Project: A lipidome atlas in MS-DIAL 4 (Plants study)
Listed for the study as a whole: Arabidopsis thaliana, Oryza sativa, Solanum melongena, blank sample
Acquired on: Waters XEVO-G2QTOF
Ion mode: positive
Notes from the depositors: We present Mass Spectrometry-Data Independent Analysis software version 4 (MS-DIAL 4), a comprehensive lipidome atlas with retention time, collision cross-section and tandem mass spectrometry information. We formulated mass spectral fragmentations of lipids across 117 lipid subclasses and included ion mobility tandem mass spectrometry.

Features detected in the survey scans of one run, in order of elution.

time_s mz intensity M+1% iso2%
65 188.960 9.7e2 - -
65 469.271 4.7e2 - -
65 155.979 4.2e2 - -
66 156.112 3.0e2 - -
66 509.270 5.5e2 - -
66 391.289 5.2e2 - -
66 504.311 9.8e2 - -
66 351.250 8.9e2 - -
66 327.232 8.3e2 - -
67 190.955 1.3e3 - -
67 601.413 4.7e2 - -
67 235.166 5.4e2 - -
67 434.335 4.5e2 - -
67 181.128 4.4e2 - -
67 139.041 3.3e2 - -
67 391.281 7.8e2 - -
67 228.195 5.6e2 - -
67 325.240 4.4e2 - -
67 327.079 2.9e2 - -
68 235.170 5.4e2 - -
68 433.330 1.2e3 - -
68 453.305 4.8e2 - -
68 374.253 4.7e2 - -
68 954.536 3.4e2 - -
68 408.257 3.2e2 - -
68 171.133 3.2e2 - -
68 197.003 1.0e3 - -
68 504.332 4.6e2 - -
68 227.165 4.0e2 - -
68 392.270 3.6e2 - -
68 171.151 1.4e3 - -
68 226.213 5.2e2 - -
69 811.492 5.4e2 - -
69 277.211 4.2e2 - -
69 258.118 5.6e2 - -
69 295.228 3.7e2 - -
69 199.001 3.1e2 - -
70 453.299 6.0e2 - -
70 151.098 3.9e2 - -
70 215.026 3.7e2 - -
71 391.264 1.5e3 - -
71 373.253 1.2e3 - -
71 188.958 1.2e3 - -
71 236.105 9.7e2 - -
71 269.248 2.9e2 - -
71 437.207 1.0e3 18 -
71 118.086 7.2e2 - -
71 278.153 4.4e2 - -
72 600.413 1.0e3 - -
72 234.093 7.1e2 - -
72 114.090 3.3e2 - -
72 275.200 3.3e2 - -
73 436.196 8.8e2 - -
73 111.092 4.6e2 - -
73 264.101 3.9e2 - -
74 197.000 1.1e3 - -
74 234.089 5.4e2 - -
74 293.203 4.4e2 - -
74 327.226 3.4e2 - -
74 413.301 2.9e2 - -
76 267.168 1.4e3 - -
76 431.317 8.6e2 - -
76 695.403 5.1e2 - -
76 364.320 4.2e2 - -
77 267.173 1.5e3 - -
77 810.499 1.1e3 35 -
77 139.045 5.8e2 - -
77 223.094 4.9e2 - -
77 259.189 4.2e2 - -
78 317.115 1.9e3 - -
78 615.400 4.2e2 - -
78 253.219 3.3e2 - -
78 228.199 2.9e2 - -
79 187.131 3.0e2 - -
80 613.410 2.2e3 - -
80 519.327 1.6e3 28 -
80 1049.320 1.2e3 79 -
80 1048.816 3.9e2 - -
83 1049.069 1.0e3 172 -
83 197.004 6.4e2 - -
83 1053.318 4.5e2 - -
83 234.053 3.6e2 - -
83 1053.590 3.6e2 - -
83 391.279 7.5e2 - -
83 600.404 7.8e2 - -
83 459.385 7.0e2 - -
83 987.530 5.4e2 78 -
83 295.224 4.6e2 - -
83 619.426 3.8e2 - -
84 247.226 6.8e2 - -
84 418.338 2.2e3 - -
84 439.323 8.5e2 - -
84 445.362 6.6e2 - -
84 1053.064 5.9e2 - -
84 297.202 4.1e2 - -
84 440.320 3.5e2 - -
84 277.216 1.8e3 - -
84 391.287 8.4e2 - -
84 984.591 6.2e2 - -
84 129.107 3.8e2 - -
84 615.397 3.0e2 - -
85 187.130 3.0e2 - -
85 410.339 4.6e2 - -
85 188.957 1.6e3 - -
85 416.326 3.8e2 - -
85 326.241 3.0e2 - -
85 111.117 2.9e2 - -
85 227.200 2.9e2 - -
85 476.284 3.7e2 - -
86 199.168 6.4e2 - -
86 642.221 6.2e2 - -
86 600.416 7.7e2 - -
86 295.219 4.0e2 - -
86 812.500 3.3e2 - -
86 643.235 1.7e3 - -
86 644.230 7.6e2 - -
86 129.104 6.4e2 - -
86 227.166 2.8e2 - -
86 601.425 8.8e2 - -
86 642.237 7.3e2 - -
86 197.004 6.7e2 - -
86 275.221 4.3e2 - -
86 181.118 3.7e2 - -
86 309.226 3.2e2 - -
87 1044.818 6.9e2 - -
87 504.312 4.1e2 - -
87 197.001 1.0e3 - -
87 1044.800 5.4e2 - -
87 459.380 4.1e2 - -
87 278.220 3.3e2 - -
87 415.321 1.6e3 - -
87 1045.567 1.5e3 - -
87 279.234 5.9e2 - -
87 139.043 5.1e2 - -
87 752.465 4.0e2 - -
87 213.185 3.7e2 - -
87 380.179 3.0e2 - -
87 228.200 3.0e2 - -
88 327.246 5.7e2 - -
88 616.402 4.1e2 - -
88 619.425 3.7e2 - -
88 1045.318 1.5e3 87 -
88 1045.080 9.7e2 - -
88 171.149 8.8e2 - -
88 379.174 8.0e2 - -
88 418.332 5.1e2 - -
89 215.180 1.4e3 - -
89 307.229 8.9e2 - -
89 279.160 6.9e2 - -
89 221.155 3.5e2 - -
89 308.227 3.5e2 - -
89 497.299 2.9e2 - -
89 1045.066 1.1e3 - -
89 363.196 8.4e2 - -
89 199.172 5.9e2 - -
89 181.123 5.6e2 - -
89 411.287 3.7e2 - -
89 183.098 3.4e2 - -
89 149.135 3.2e2 - -
91 363.190 8.8e2 - -
91 383.250 6.3e2 - -
91 277.212 5.4e2 - -
91 205.086 5.3e2 - -
91 1048.836 4.3e2 - -
91 216.029 3.0e2 - -
91 348.161 7.9e2 - -
91 228.195 6.0e2 - -
91 408.268 4.9e2 - -
91 354.268 4.5e2 - -
91 811.490 4.1e2 - -
91 828.497 5.1e2 - -
91 602.421 3.8e2 - -
92 349.170 1.8e3 24 -
92 497.309 4.4e2 - -
92 619.442 4.2e2 - -
92 601.435 7.9e2 - -
92 190.962 7.2e2 - -
92 213.187 4.2e2 - -
92 219.171 3.6e2 - -
93 349.165 1.3e3 - -
93 215.026 4.2e2 - -
93 279.159 1.1e3 - -
93 350.177 5.2e2 - -
93 170.130 1.5e3 - -
93 812.534 6.3e2 - -
93 810.496 6.2e2 - -
93 181.119 4.9e2 - -
93 129.066 3.1e2 - -
93 679.457 2.8e2 - -
94 111.093 5.7e2 - -
94 337.271 1.5e3 - -
94 391.278 8.3e2 - -
94 585.424 7.7e2 24 -
94 431.253 5.4e2 - -
94 219.175 4.4e2 - -
94 215.023 4.0e2 - -
94 466.289 3.9e2 - -
94 183.100 3.8e2 - -
94 450.265 3.0e2 - -
94 310.233 2.8e2 - -
